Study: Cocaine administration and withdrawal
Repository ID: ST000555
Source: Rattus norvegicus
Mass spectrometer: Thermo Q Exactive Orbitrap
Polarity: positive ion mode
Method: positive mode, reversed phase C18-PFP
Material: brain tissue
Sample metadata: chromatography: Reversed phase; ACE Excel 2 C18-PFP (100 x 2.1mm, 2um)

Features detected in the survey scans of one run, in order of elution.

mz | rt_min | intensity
900.3 | 4.58 | 3.3e4
606.0 | 4.59 | 7.3e4
322.4 | 4.59 | 4.6e4
617.2 | 4.60 | 7.8e4
612.5 | 4.60 | 5.4e4
211.2 | 4.60 | 4.6e4
918.7 | 4.60 | 3.8e4
608.1 | 4.60 | 3.6e4
947.0 | 4.60 | 3.2e4
489.0 | 4.61 | 3.2e4
623.8 | 4.61 | 2.9e4
955.9 | 4.61 | 2.9e4
389.3 | 4.62 | 3.3e4
626.3 | 4.62 | 3.3e4
356.2 | 4.62 | 3.0e4
223.1 | 4.64 | 1.3e5
525.4 | 4.64 | 5.0e4
650.3 | 4.64 | 4.1e4
316.3 | 4.64 | 4.1e4
521.5 | 4.64 | 3.3e4
245.2 | 4.64 | 3.2e4
532.6 | 4.64 | 4.2e4
541.3 | 4.65 | 3.8e4
552.0 | 4.66 | 3.5e4
902.3 | 4.66 | 3.5e4
538.6 | 4.66 | 3.4e4
555.6 | 4.67 | 6.5e4
683.5 | 4.67 | 4.0e4
545.2 | 4.67 | 3.6e4
542.2 | 4.67 | 3.1e4
553.8 | 4.68 | 2.9e4
705.1 | 4.68 | 2.8e4
568.0 | 4.68 | 6.3e4
575.6 | 4.68 | 3.5e4
933.8 | 4.69 | 1.3e5
576.6 | 4.69 | 6.8e4
571.5 | 4.69 | 5.4e4
563.0 | 4.69 | 3.1e4
574.6 | 4.69 | 2.8e4
585.8 | 4.70 | 4.8e4
590.6 | 4.70 | 4.8e4
582.1 | 4.70 | 2.9e4
594.3 | 4.71 | 7.0e4
580.3 | 4.71 | 5.7e4
242.3 | 4.71 | 5.1e4
596.4 | 4.71 | 4.9e4
981.9 | 4.71 | 2.8e4
604.3 | 4.71 | 6.6e4
204.9 | 4.71 | 6.3e4
599.6 | 4.71 | 5.2e4
593.0 | 4.71 | 4.7e4
502.7 | 4.71 | 3.8e4
94.2 | 4.71 | 3.3e4
609.4 | 4.71 | 3.2e4
255.3 | 4.72 | 7.5e4
718.6 | 4.72 | 6.9e4
612.8 | 4.72 | 6.7e4
621.9 | 4.72 | 6.6e4
597.8 | 4.72 | 5.8e4
613.6 | 4.72 | 4.4e4
408.4 | 4.72 | 4.1e4
611.0 | 4.72 | 3.9e4
604.9 | 4.72 | 3.9e4
601.4 | 4.72 | 3.5e4
606.0 | 4.72 | 3.4e4
618.3 | 4.72 | 3.3e4
762.9 | 4.72 | 2.8e4
261.2 | 4.73 | 5.6e4
612.1 | 4.73 | 5.2e4
615.6 | 4.73 | 4.4e4
270.5 | 4.73 | 4.4e4
316.3 | 4.73 | 3.9e4
771.2 | 4.73 | 3.1e4
510.5 | 4.73 | 3.0e4
144.3 | 4.73 | 2.9e4
627.0 | 4.73 | 2.8e4
629.4 | 4.74 | 6.9e4
638.4 | 4.74 | 5.9e4
535.1 | 4.74 | 4.2e4
635.0 | 4.74 | 4.2e4
633.2 | 4.74 | 4.1e4
542.5 | 4.74 | 4.0e4
536.0 | 4.74 | 3.8e4
543.3 | 4.74 | 3.7e4
643.6 | 4.74 | 3.7e4
624.4 | 4.74 | 3.6e4
188.1 | 4.74 | 3.2e4
941.9 | 4.75 | 7.4e4
649.1 | 4.75 | 5.1e4
656.0 | 4.75 | 5.0e4
647.2 | 4.75 | 5.0e4
550.6 | 4.75 | 4.9e4
244.1 | 4.75 | 4.7e4
802.2 | 4.75 | 4.3e4
648.1 | 4.75 | 3.7e4
639.1 | 4.75 | 3.6e4
268.7 | 4.75 | 3.2e4
260.1 | 4.75 | 3.1e4
536.8 | 4.75 | 3.1e4
538.1 | 4.75 | 3.1e4
539.4 | 4.75 | 2.8e4
555.2 | 4.75 | 2.8e4
664.7 | 4.76 | 6.0e4
550.0 | 4.76 | 4.0e4
926.7 | 4.76 | 3.1e4
949.2 | 4.76 | 6.9e4
401.4 | 4.76 | 5.3e4
379.2 | 4.76 | 5.3e4
562.4 | 4.76 | 2.8e4
919.6 | 4.77 | 4.9e4
571.6 | 4.77 | 4.8e4
564.3 | 4.77 | 3.4e4
395.4 | 4.77 | 3.2e4
580.0 | 4.77 | 2.9e4
668.3 | 4.77 | 2.9e4
426.1 | 4.77 | 2.8e4
579.1 | 4.78 | 3.3e4
959.4 | 4.79 | 1.0e5
876.9 | 4.79 | 3.8e4
244.2 | 4.80 | 8.7e4
228.2 | 4.80 | 5.2e4
873.2 | 4.80 | 4.6e4
987.4 | 4.80 | 4.6e4
948.5 | 4.81 | 8.4e4
983.3 | 4.83 | 7.1e4
926.5 | 4.83 | 5.9e4
918.1 | 4.83 | 1.2e5
920.8 | 4.83 | 1.1e5
889.7 | 4.83 | 1.0e5
935.1 | 4.83 | 8.6e4
968.1 | 4.83 | 8.4e4
963.1 | 4.83 | 8.1e4
932.5 | 4.83 | 7.6e4
938.8 | 4.83 | 6.6e4
973.6 | 4.83 | 6.2e4
861.2 | 4.83 | 5.6e4
888.6 | 4.83 | 4.4e4
960.1 | 4.83 | 4.4e4
943.1 | 4.83 | 3.6e4
934.1 | 4.83 | 3.6e4
974.9 | 4.84 | 1.3e5
843.8 | 4.84 | 1.1e5
981.3 | 4.84 | 1.0e5
976.9 | 4.84 | 1.0e5
999.6 | 4.84 | 9.7e4
837.1 | 4.84 | 9.3e4
903.3 | 4.84 | 8.0e4
985.6 | 4.84 | 7.2e4
944.6 | 4.84 | 5.9e4
937.8 | 4.84 | 5.6e4
879.4 | 4.84 | 5.6e4
862.6 | 4.84 | 5.3e4
336.3 | 4.84 | 4.8e4
931.6 | 4.84 | 4.7e4
946.8 | 4.84 | 3.7e4
978.4 | 4.84 | 3.7e4
923.2 | 4.84 | 2.9e4
956.2 | 4.85 | 9.7e4
957.4 | 4.85 | 9.7e4
887.1 | 4.85 | 9.4e4
965.3 | 4.85 | 8.1e4
904.6 | 4.85 | 6.0e4
923.7 | 4.85 | 5.8e4
884.8 | 4.85 | 4.0e4
900.9 | 4.85 | 3.0e4
907.6 | 4.86 | 7.5e4
860.1 | 4.86 | 7.1e4
802.9 | 4.86 | 4.4e4
348.3 | 4.86 | 3.1e4
242.1 | 4.86 | 3.0e4
868.3 | 4.87 | 8.7e4
803.5 | 4.87 | 8.2e4
990.7 | 4.87 | 5.9e4
896.0 | 4.87 | 5.8e4
219.0 | 4.87 | 5.4e4
863.7 | 4.87 | 5.1e4
748.0 | 4.87 | 4.7e4
829.1 | 4.87 | 4.3e4
873.3 | 4.87 | 3.1e4
893.8 | 4.87 | 2.9e4
826.9 | 4.87 | 1.3e5
952.2 | 4.87 | 1.2e5
969.6 | 4.87 | 9.8e4
878.5 | 4.87 | 8.8e4
919.1 | 4.87 | 6.8e4
925.5 | 4.87 | 5.2e4
992.3 | 4.87 | 4.1e4
966.1 | 4.87 | 3.7e4
798.9 | 4.87 | 3.4e4
858.1 | 4.88 | 6.6e4
781.0 | 4.88 | 6.0e4
497.9 | 4.88 | 5.7e4
835.7 | 4.88 | 5.7e4
995.3 | 4.88 | 4.4e4
874.7 | 4.88 | 4.0e4
882.5 | 4.88 | 3.3e4
917.5 | 4.89 | 7.0e4
206.2 | 4.89 | 6.7e4
870.3 | 4.89 | 5.7e4
851.7 | 4.89 | 5.2e4
